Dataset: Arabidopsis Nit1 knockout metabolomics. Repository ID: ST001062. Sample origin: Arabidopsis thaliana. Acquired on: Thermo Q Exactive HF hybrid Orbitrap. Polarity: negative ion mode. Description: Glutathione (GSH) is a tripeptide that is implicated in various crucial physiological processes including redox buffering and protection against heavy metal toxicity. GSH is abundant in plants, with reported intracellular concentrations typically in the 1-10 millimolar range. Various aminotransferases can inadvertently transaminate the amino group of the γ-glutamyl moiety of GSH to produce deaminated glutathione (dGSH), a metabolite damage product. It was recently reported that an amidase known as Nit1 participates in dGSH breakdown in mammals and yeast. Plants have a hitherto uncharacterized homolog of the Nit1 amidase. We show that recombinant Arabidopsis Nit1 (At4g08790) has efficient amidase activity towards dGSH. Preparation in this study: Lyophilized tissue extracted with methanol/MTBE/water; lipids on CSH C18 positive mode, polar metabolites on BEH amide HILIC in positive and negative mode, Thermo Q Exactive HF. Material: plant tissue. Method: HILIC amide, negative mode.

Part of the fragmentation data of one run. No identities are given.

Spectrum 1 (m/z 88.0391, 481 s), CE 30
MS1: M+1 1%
88.0392,100

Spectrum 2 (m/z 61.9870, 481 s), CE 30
61.9870,100

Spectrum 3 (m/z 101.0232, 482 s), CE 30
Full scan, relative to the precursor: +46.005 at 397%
59.0125,42
73.0282,100
94.9445,20
101.0231,34

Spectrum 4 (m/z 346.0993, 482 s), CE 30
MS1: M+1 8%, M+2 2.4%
61.9870,100

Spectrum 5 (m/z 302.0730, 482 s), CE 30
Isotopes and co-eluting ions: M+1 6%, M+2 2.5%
61.9870,100

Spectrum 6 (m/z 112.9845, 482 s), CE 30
51.7332,93
52.8231,89
53.2834,87
54.4150,78
59.6321,94
64.6610,97
74.7231,100
80.7949,85

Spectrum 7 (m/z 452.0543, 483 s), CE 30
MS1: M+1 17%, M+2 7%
61.9870,100

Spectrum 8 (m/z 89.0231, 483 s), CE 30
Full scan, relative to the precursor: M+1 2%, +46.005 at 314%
59.0126,15
65.6092,7
70.4343,6
89.0232,100

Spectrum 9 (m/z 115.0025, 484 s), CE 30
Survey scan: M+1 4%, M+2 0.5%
71.0125,100
115.0026,12

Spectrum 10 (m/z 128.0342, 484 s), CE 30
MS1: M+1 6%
71.0111,2
74.6003,2
76.6312,2
82.0284,2
128.0343,100

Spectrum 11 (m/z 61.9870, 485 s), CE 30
61.9870,100

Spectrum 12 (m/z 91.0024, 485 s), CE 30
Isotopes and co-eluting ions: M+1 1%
64.9267,68
72.9919,100
77.8812,67
84.0672,53

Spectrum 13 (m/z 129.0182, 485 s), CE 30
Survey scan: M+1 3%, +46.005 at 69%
57.0334,73
67.0177,100
72.9117,52

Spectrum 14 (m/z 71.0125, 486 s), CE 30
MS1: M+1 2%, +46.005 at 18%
71.0126,100
71.4928,6

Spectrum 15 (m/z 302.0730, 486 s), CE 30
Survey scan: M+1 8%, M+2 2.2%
61.9870,100

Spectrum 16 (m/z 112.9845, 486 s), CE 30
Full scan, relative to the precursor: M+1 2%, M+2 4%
51.5986,75
53.0335,77
60.3983,73
67.6520,74
67.8340,74
68.9944,71
85.0284,100
103.7218,72

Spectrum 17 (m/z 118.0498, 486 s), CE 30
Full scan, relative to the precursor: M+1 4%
72.0078,49
74.0235,100
118.0498,18

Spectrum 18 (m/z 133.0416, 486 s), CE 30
71.0125,58
72.9918,14
89.0230,9
115.0025,100

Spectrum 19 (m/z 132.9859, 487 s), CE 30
71.0126,57
72.9919,11
89.0232,8
115.0025,100

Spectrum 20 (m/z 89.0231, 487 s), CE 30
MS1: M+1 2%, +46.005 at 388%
59.0126,11
69.9330,3
71.0125,4
89.0231,100

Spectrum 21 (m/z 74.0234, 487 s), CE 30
74.0235,100

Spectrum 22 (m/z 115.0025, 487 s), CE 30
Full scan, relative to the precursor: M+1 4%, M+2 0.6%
71.0126,100
115.0027,9

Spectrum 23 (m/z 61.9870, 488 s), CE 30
61.9870,100

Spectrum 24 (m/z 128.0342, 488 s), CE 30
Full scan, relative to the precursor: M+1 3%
66.9073,2
82.0287,3
116.7354,2
122.5806,2
128.0342,100

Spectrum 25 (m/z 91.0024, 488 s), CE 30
52.5361,17
54.8229,15
55.9960,16
72.9918,100
73.7192,15
76.1730,16
84.1261,15

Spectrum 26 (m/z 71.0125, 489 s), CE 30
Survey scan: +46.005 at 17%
51.1411,5
66.7309,8
71.0125,100

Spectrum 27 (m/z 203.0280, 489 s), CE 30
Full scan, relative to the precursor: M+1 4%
61.9870,100
118.0498,20
139.0860,5
141.1023,9
185.0929,8
203.0282,6

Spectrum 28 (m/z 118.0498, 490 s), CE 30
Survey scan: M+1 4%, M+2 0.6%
72.0078,55
74.0235,100
118.0494,20

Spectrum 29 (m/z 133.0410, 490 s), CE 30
71.0125,58
72.9918,12
89.0231,7
115.0026,100

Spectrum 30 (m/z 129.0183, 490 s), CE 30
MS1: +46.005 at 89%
57.0332,51
65.9606,44
67.0177,100

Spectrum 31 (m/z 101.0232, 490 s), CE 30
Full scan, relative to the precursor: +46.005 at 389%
57.0334,27
59.0126,100
73.0282,95
101.0232,40

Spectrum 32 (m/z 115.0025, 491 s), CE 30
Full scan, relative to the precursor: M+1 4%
71.0125,100
115.0027,12

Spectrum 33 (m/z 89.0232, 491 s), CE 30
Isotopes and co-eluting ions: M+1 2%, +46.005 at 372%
52.2891,6
57.0394,7
65.1729,6
71.0129,6
71.5987,6
89.0232,100

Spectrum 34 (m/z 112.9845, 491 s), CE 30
61.9560,79
97.2271,81
103.2469,100

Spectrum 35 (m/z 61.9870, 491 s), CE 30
61.9870,100

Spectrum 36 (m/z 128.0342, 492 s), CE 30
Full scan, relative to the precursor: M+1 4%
71.9959,2
82.0286,2
94.8972,2
115.9200,2
128.0342,100

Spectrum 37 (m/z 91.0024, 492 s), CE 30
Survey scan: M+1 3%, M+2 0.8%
62.1907,96
81.9369,100
82.7894,94

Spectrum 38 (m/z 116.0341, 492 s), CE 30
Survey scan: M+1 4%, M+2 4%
72.0159,5
72.0443,11
74.0235,100
116.0344,4

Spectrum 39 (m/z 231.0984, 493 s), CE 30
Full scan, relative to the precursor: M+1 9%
71.0125,8
88.0391,12
115.0025,32
115.0865,73
116.0706,37
143.1179,6
187.1082,60
213.0874,10
231.0985,100

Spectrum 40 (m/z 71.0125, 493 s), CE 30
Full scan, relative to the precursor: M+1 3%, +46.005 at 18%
71.0126,100

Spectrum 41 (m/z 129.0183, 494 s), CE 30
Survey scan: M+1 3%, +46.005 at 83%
67.0176,100
67.9898,82
86.1203,79
126.0544,86

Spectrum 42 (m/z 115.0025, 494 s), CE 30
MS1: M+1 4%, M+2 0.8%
71.0126,100
115.0028,11

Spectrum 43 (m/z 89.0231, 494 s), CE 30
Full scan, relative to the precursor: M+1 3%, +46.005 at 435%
65.2221,7
67.1965,8
89.0232,100

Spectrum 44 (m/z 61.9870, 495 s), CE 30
61.9870,100

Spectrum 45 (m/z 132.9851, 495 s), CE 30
71.0125,59
72.9919,14
89.0231,9
115.0025,100

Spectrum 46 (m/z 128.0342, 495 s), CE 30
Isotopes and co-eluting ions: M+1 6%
62.2544,2
66.1357,2
72.7363,1
73.1278,2
99.2124,2
128.0342,100

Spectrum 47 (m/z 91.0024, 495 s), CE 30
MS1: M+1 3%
72.9918,100
74.0105,65

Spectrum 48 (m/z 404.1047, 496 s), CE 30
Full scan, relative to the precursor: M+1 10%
61.9870,100

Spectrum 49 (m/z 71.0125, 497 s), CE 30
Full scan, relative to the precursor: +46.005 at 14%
56.5941,7
71.0126,100

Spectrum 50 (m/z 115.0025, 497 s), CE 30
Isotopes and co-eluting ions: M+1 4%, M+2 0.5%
71.0125,100
115.0026,11

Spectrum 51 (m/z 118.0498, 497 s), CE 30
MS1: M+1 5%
57.3640,5
66.2545,6
72.0079,56
74.0235,100
118.0501,31

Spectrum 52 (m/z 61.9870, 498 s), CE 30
61.9870,100

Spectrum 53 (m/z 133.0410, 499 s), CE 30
71.0125,59
72.9918,13
89.0233,8
115.0025,100

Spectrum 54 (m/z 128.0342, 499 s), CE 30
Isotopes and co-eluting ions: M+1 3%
89.4144,2
94.3301,2
101.9326,2
128.0342,100

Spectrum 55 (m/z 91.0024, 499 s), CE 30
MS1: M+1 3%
59.1201,92
59.3914,93
67.7513,100

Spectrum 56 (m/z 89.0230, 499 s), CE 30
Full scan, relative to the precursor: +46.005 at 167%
59.0130,7
64.0333,6
89.0231,100

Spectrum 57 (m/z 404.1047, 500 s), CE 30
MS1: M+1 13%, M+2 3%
61.9870,100

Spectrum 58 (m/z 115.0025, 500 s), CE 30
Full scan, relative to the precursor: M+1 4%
71.0125,100
115.0026,13

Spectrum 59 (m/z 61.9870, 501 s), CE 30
61.9870,100

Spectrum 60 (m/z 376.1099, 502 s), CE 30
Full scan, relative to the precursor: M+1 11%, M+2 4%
61.9870,100

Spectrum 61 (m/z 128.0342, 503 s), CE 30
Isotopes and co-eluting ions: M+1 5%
66.1271,2
72.5853,2
76.0974,2
82.2913,2
91.7824,2
123.4419,2
128.0343,100

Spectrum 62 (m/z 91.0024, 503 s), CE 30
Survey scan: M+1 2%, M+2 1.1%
55.8062,84
79.7415,100

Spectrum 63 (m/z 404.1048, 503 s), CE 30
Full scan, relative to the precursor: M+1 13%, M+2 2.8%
61.9870,100
